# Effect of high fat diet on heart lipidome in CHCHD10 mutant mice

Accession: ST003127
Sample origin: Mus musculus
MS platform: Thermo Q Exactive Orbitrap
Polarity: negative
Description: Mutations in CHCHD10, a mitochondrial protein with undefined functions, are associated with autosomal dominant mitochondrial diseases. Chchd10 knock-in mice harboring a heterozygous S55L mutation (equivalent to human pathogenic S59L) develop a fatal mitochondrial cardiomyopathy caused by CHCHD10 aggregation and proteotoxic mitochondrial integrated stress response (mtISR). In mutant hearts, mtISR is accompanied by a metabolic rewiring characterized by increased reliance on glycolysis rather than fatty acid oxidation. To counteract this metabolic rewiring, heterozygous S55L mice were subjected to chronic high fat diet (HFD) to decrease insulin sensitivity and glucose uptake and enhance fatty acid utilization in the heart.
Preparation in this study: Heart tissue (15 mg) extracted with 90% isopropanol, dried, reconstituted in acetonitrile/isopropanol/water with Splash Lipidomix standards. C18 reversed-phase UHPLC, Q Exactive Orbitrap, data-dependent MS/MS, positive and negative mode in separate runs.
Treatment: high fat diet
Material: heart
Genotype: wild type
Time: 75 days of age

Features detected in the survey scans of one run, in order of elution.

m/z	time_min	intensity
1057.637	21.66	6.2e4
834.642	21.66	4.9e4
842.674	21.68	3.7e5
1007.734	21.68	3.5e5
749.589	21.68	3.2e5
943.653	21.68	1.8e5
911.661	21.68	1.4e5
1080.643	21.68	1.4e5
989.651	21.68	1.3e5
985.638	21.68	1.1e5
874.635	21.68	8.1e4
214.926	21.68	7.5e4
973.672	21.68	6.4e4
960.643	21.68	5.6e4
1068.758	21.68	5.1e4
1079.630	21.68	5.1e4
1125.863	21.68	5.0e4
910.663	21.68	4.9e4
1007.623	21.68	4.8e4
799.665	21.70	5.0e5
917.651	21.70	3.4e5
1012.657	21.70	3.0e5
758.609	21.70	2.9e5
1000.774	21.70	1.3e5
1004.619	21.70	1.1e5
1002.629	21.70	9.6e4
1011.641	21.70	8.4e4
974.673	21.70	6.6e4
907.623	21.70	5.2e4
1072.605	21.70	5.1e4
1076.772	21.70	4.9e4
903.719	21.70	4.7e4
1006.638	21.70	4.7e4
934.641	21.72	1.7e5
1072.760	21.72	5.9e4
961.660	21.74	3.1e5
1052.771	21.74	2.1e5
1028.630	21.74	6.2e4
1030.652	21.74	5.8e4
1097.633	21.74	5.0e4
914.689	21.76	1.7e5
807.426	21.76	5.1e4
1014.662	21.76	5.0e4
1002.752	21.78	5.7e4
872.685	21.80	1.4e5
826.636	21.80	9.1e4
1019.619	21.80	5.1e4
778.618	21.80	4.9e4
710.632	21.82	5.2e5
727.622	21.82	4.9e5
700.603	21.82	1.6e5
1057.750	21.82	1.5e5
657.581	21.84	1.9e5
784.623	21.84	6.1e4
640.590	21.86	2.4e5
701.606	21.88	4.0e5
800.620	21.88	2.3e5
771.641	21.88	1.4e5
674.588	21.88	1.2e5
1083.766	21.88	7.4e4
765.626	21.88	5.6e4
684.616	21.90	3.7e5
850.635	21.90	2.1e5
984.745	21.90	1.2e5
704.622	21.90	1.1e5
699.590	21.90	5.9e4
720.577	21.92	1.7e5
721.612	21.92	1.0e5
606.582	21.92	9.4e4
731.449	21.92	6.7e4
766.571	21.92	5.4e4
862.711	21.96	2.5e5
632.598	21.96	7.4e4
1194.804	21.96	5.1e4
873.680	21.98	3.7e5
846.659	21.98	2.2e5
746.594	21.98	1.4e5
924.677	21.98	1.3e5
941.701	21.98	6.9e4
757.465	21.98	5.2e4
705.578	22.00	1.2e5
1060.771	22.00	5.1e4
751.570	22.00	4.8e4
717.714	22.00	4.8e4
627.562	22.02	4.2e5
873.710	22.02	4.2e5
1541.950	22.02	7.0e4
1193.799	22.02	6.2e4
1591.966	22.04	3.3e5
1149.798	22.04	6.0e4
754.658	22.06	6.3e4
494.107	22.08	1.1e5
1077.737	22.08	1.0e5
848.677	22.08	9.4e4
630.564	22.08	8.2e4
1123.781	22.08	6.6e4
1059.765	22.08	6.1e4
960.745	22.08	5.4e4
1094.728	22.10	1.1e5
492.110	22.10	9.4e4
396.147	22.10	9.1e4
634.882	22.12	3.0e5
797.384	22.12	1.7e5
983.735	22.12	1.1e5
782.389	22.12	1.1e5
570.902	22.12	5.7e4
986.761	22.12	5.6e4
1113.748	22.12	5.0e4
648.934	22.12	4.7e4
1054.786	22.14	2.4e5
602.892	22.14	1.7e5
633.886	22.14	1.4e5
601.897	22.14	9.1e4
600.897	22.14	7.6e4
377.273	22.14	7.1e4
424.178	22.14	6.7e4
781.511	22.14	6.0e4
298.157	22.14	5.2e4
1035.765	22.16	5.0e5
1568.966	22.16	4.1e5
771.480	22.16	3.3e5
809.454	22.16	2.1e5
807.458	22.16	1.8e5
791.540	22.16	1.7e5
632.887	22.16	1.6e5
958.791	22.16	1.5e5
833.701	22.16	1.2e5
986.822	22.16	9.8e4
410.162	22.16	9.3e4
271.055	22.16	7.9e4
393.172	22.16	6.8e4
254.065	22.16	6.6e4
944.776	22.16	6.5e4
744.591	22.16	5.3e4
1441.918	22.16	5.1e4
1096.760	22.16	5.0e4
814.631	22.16	4.9e4
859.528	22.16	4.7e4
646.612	22.18	3.2e5
806.598	22.18	1.5e5
715.621	22.18	1.5e5
972.807	22.18	1.3e5
857.677	22.18	8.1e4
1589.946	22.18	6.7e4
248.922	22.18	5.9e4
1330.214	22.18	5.4e4
890.687	22.20	2.4e5
698.631	22.20	2.0e5
784.623	22.20	2.0e5
1515.931	22.20	1.0e5
781.441	22.20	9.8e4
745.632	22.20	7.8e4
728.643	22.20	6.5e4
788.547	22.20	4.8e4
1493.949	22.22	5.2e5
916.703	22.22	2.1e5
745.463	22.22	1.5e5
1367.904	22.22	1.3e5
765.522	22.22	1.0e5
1085.781	22.22	8.0e4
379.157	22.22	7.1e4
735.628	22.22	6.3e4
914.783	22.22	4.8e4
620.597	22.24	4.7e5
760.608	22.24	3.1e5
780.583	22.24	1.5e5
807.684	22.24	1.4e5
960.805	22.24	1.4e5
758.607	22.24	1.2e5
718.638	22.24	9.8e4
786.633	22.24	8.7e4
624.594	22.24	7.9e4
688.603	22.24	7.6e4
919.764	22.24	5.8e4
932.776	22.26	2.0e5
946.791	22.26	2.0e5
771.981	22.26	8.9e4
748.403	22.26	6.7e4
761.527	22.26	5.0e4
734.592	22.27	4.4e5
1004.771	22.27	3.3e5
1582.924	22.27	5.3e4
718.575	22.27	4.9e4
887.724	22.29	3.5e5
1031.789	22.29	1.3e5
650.610	22.29	9.5e4
918.759	22.29	9.1e4
904.713	22.29	7.7e4
1417.918	22.29	6.6e4
1569.978	22.31	5.3e5
1593.980	22.31	3.9e5
1393.918	22.31	2.1e5
714.608	22.31	5.2e4
1541.948	22.35	2.8e5
1419.933	22.35	1.7e5
1443.934	22.37	2.9e5
1467.929	22.37	2.6e5
1491.929	22.37	1.3e5
1596.994	22.37	7.3e4
1061.780	22.37	6.1e4
